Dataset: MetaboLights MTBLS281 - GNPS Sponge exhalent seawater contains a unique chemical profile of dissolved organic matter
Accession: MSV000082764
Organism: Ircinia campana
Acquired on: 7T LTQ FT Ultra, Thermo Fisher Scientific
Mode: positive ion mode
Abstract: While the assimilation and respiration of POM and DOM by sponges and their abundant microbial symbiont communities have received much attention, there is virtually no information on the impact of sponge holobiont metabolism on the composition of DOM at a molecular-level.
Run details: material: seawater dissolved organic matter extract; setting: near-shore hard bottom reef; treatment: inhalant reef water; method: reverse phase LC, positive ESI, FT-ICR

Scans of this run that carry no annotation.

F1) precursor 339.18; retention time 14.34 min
strong (>30%): 321.140
medium (5-30%): 322.088 303.152 295.080 293.046 279.253
weak (<5%): 311.191 294.242

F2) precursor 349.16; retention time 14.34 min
strong (>30%): 331.055
medium (5-30%): 332.146 330.211 313.106 303.180 289.132 285.145
weak (<5%): 305.256 271.194

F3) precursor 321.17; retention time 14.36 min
strong (>30%): 303.080
medium (5-30%): 293.057 285.094 277.116 275.068 261.026 257.022 161.037
weak (<5%): 304.156 263.093 247.199 243.073

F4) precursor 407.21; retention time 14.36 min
strong (>30%): 389.171
medium (5-30%): 390.155 371.132 362.127 361.044 347.166 343.001
weak (<5%): 375.108

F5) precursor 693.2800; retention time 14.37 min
strong (>30%): 675.187
medium (5-30%): 674.509 657.219 649.173 613.114

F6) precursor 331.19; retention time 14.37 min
strong (>30%): 313.089
medium (5-30%): 331.193 314.076 295.112 287.003 286.109 285.124 271.080 267.074
weak (<5%): 303.108 299.004

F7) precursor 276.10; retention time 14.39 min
strong (>30%): 257.991
medium (5-30%): 259.011 248.156 244.079 234.098 232.020 231.236 230.050 216.223 214.267 202.068 186.127 138.027
weak (<5%): 240.074 235.173 215.252

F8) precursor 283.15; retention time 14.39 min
strong (>30%): 265.067
medium (5-30%): 266.024 255.042 247.122 239.087 237.111 225.003 222.979

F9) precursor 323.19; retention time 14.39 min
strong (>30%): 305.109
medium (5-30%): 306.213 295.156 291.098 287.045 281.089 279.037 277.135 267.193 263.155 259.113 253.106 241.085 235.063
weak (<5%): 248.912 244.974 237.193

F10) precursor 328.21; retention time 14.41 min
strong (>30%): 311.028 310.042 283.124
medium (5-30%): 318.890 300.179 296.116 293.041 291.944 286.175 285.150 284.075 269.208 268.085 265.159 155.030 139.094
weak (<5%): 257.134

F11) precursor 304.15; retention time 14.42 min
strong (>30%): 286.090 285.092
medium (5-30%): 287.168 276.268 268.226 267.128 262.115 260.877 260.013 259.118 258.024 203.075
weak (<5%): 257.135 245.067

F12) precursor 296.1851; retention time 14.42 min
strong (>30%): 279.024 278.072 236.120
medium (5-30%): 268.075 253.157 251.168 250.091 185.985 161.055 145.974
weak (<5%): 260.158 127.950

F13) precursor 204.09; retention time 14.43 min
strong (>30%): 204.093 186.062 176.010 167.949 126.034
medium (5-30%): 162.030 160.948 160.000 148.045 144.042 138.002

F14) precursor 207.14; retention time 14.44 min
strong (>30%): 189.000 136.937
medium (5-30%): 179.090 171.038 165.081 163.196 161.129 151.069 149.049 147.055 124.985 123.049
weak (<5%): 190.084

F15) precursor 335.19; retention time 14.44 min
strong (>30%): 317.034
medium (5-30%): 299.043 289.119 277.107 271.018
weak (<5%): 318.110 275.207

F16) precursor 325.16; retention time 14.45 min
strong (>30%): 307.047 269.176 268.065
medium (5-30%): 308.126 297.230 293.092 289.022 279.143 265.099 261.100
weak (<5%): 281.178 280.132

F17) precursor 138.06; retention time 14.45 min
strong (>30%): 119.957 109.964 96.914 96.011
medium (5-30%): 121.022 117.871 95.063 82.013 80.994 68.942

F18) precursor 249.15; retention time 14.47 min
strong (>30%): 231.028
medium (5-30%): 220.993 213.193 207.133 203.057 189.045 185.077 145.024 119.008
weak (<5%): 232.041 187.123

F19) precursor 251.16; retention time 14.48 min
strong (>30%): 233.047
medium (5-30%): 234.165 223.090 209.044 205.042 191.198 177.190
weak (<5%): 215.013 207.161 193.181 187.010

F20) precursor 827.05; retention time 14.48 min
strong (>30%): 809.139 808.274 790.405
medium (5-30%): 818.307 805.017 796.211 792.385 791.200 789.722 783.301 782.519 781.050 772.320 765.231 764.344 754.036 753.442 750.227 747.065 745.075 737.305 698.411 696.280 695.155 685.287 682.050 643.045 642.009 598.689 585.251 576.155 564.327 520.991 510.134 497.100 420.413

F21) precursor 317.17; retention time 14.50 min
strong (>30%): 299.099
medium (5-30%): 289.053 281.202 275.011 271.089 257.056 229.172
weak (<5%): 272.977 253.158 243.222

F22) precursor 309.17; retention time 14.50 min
strong (>30%): 291.095
medium (5-30%): 292.015 290.102 281.009 276.986 273.097 267.109 263.055
weak (<5%): 265.133 251.075 249.109 244.960

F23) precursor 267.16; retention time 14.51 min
strong (>30%): 249.048
medium (5-30%): 239.103 230.968 225.189 221.054 211.053 207.141 203.077 189.172
weak (<5%): 250.044 223.222 209.072

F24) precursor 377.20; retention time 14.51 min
strong (>30%): 359.119
medium (5-30%): 358.098 341.208 332.264 331.091 313.063
weak (<5%): 360.256 323.146

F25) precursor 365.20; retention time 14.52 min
strong (>30%): 347.115
medium (5-30%): 348.072 346.216 329.118 320.133 319.005 301.146
weak (<5%): 365.199 321.037

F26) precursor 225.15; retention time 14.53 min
strong (>30%): 207.083
medium (5-30%): 182.984 179.029 120.987
weak (<5%): 188.935 169.091 167.095 165.000 161.097

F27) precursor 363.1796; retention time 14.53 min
strong (>30%): 345.073
medium (5-30%): 346.055 344.173 327.050 319.221 317.108
weak (<5%): 331.157 303.313 299.185

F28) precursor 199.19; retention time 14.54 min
strong (>30%): 180.912
medium (5-30%): 182.050 171.018 166.835 164.194 163.102 157.921 157.063 154.883 153.032 149.015 143.089 137.158 110.963 97.984 97.105 94.041 83.952 83.018
weak (<5%): 139.185 121.061 115.055 95.857 87.061 80.913

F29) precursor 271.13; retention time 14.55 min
strong (>30%): 253.064
medium (5-30%): 254.145 243.112 235.094 225.054 211.080 209.003 173.039 133.020 121.037 106.959
weak (<5%): 229.071 215.148

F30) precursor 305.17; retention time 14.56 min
strong (>30%): 287.013
medium (5-30%): 269.155 259.059 207.074
weak (<5%): 288.208 277.057 245.137

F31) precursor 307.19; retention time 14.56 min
strong (>30%): 289.037
medium (5-30%): 290.134 271.129 261.003 249.125 207.190 109.064
weak (<5%): 263.097 247.070 243.087

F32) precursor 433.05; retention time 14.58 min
strong (>30%): 415.134 414.176 244.043
medium (5-30%): 397.057 389.127 387.086 379.181 371.083 369.113 288.055 287.145 269.212 243.174
weak (<5%): 373.051 182.983

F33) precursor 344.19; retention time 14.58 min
strong (>30%): 326.091 216.062
medium (5-30%): 327.136 299.094 297.985 284.209 262.059

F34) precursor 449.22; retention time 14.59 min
strong (>30%): 431.076
medium (5-30%): 432.087 430.257 413.117 405.187 404.148 403.117 389.201 385.288 369.241
weak (<5%): 414.063 395.073

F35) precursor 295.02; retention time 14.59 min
strong (>30%): 277.065 276.148 236.925
medium (5-30%): 278.121 259.035 252.935 249.996 249.122 248.137 235.112 231.087
weak (<5%): 267.207 266.152 251.184 234.066 167.140

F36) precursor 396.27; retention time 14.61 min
strong (>30%): 378.087 324.237
medium (5-30%): 378.996 360.981 351.137 350.261 333.175 306.303 288.240 278.277
weak (<5%): 352.137 260.237

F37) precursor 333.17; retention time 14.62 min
strong (>30%): 315.100
medium (5-30%): 297.081 291.040 287.102 273.196 271.169 269.067 255.057

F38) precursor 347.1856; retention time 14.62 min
strong (>30%): 329.071
medium (5-30%): 330.083 328.341 319.142 311.104 301.132 283.108
weak (<5%): 303.148 269.100

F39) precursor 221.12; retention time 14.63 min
strong (>30%): 203.092 164.926
medium (5-30%): 177.009 175.106 163.015 161.023 137.042 84.899
weak (<5%): 193.024 179.032

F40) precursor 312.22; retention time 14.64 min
strong (>30%): 294.052 267.032
medium (5-30%): 295.094 284.116 268.189 266.129 252.188
weak (<5%): 276.046 269.908 248.129
